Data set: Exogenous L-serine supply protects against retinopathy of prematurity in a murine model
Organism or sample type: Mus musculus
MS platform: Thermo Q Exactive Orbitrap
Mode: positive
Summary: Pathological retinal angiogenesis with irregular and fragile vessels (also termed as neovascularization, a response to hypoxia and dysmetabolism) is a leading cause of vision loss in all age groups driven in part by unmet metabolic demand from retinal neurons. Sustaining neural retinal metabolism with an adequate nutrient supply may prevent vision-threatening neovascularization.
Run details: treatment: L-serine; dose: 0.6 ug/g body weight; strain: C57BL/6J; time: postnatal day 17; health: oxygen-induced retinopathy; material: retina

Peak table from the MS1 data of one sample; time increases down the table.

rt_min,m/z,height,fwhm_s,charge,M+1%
3.44,151.032,4.4e4,11,-,-
3.44,117.105,2.6e4,8,-,-
3.46,103.955,2.0e5,47,-,-
3.46,237.910,1.9e5,8,-,-
3.46,192.887,7.0e4,14,-,-
3.46,130.966,6.7e4,15,-,-
3.46,217.154,3.4e4,68,-,-
3.48,750.542,1.1e5,66,-,-
3.48,777.560,6.4e4,50,-,-
3.48,224.094,5.6e4,73,-,-
3.48,134.071,4.1e4,9,-,-
3.48,123.964,4.1e4,48,-,-
3.48,199.107,3.9e4,17,-,-
3.48,863.633,3.6e4,7,-,-
3.48,225.998,3.4e4,9,-,-
3.48,141.077,2.9e4,13,-,-
3.48,705.580,2.8e4,14,-,-
3.48,89.035,2.8e4,8,-,-
3.48,130.061,2.6e4,14,-,-
3.51,240.078,3.0e5,15,-,-
3.51,731.604,2.5e5,27,1,46
3.51,332.242,2.4e5,22,1,20
3.51,746.604,1.2e5,49,1,49
3.51,242.075,9.8e4,24,-,-
3.51,176.073,9.4e4,19,-,-
3.51,123.092,7.0e4,28,-,-
3.51,289.219,5.2e4,12,-,-
3.51,140.107,5.0e4,13,-,-
3.51,265.163,4.8e4,19,-,-
3.51,839.632,4.0e4,16,-,-
3.51,347.242,2.8e4,63,-,-
3.51,174.148,2.6e4,14,-,-
3.53,265.157,1.7e5,22,1,13
3.53,769.555,1.4e5,35,1,21
3.53,357.102,1.2e5,24,-,-
3.53,724.525,1.0e5,44,1,41
3.53,130.086,9.2e4,17,-,-
3.53,813.615,8.4e4,64,-,-
3.53,172.096,6.2e4,29,-,-
3.53,344.227,5.4e4,25,-,-
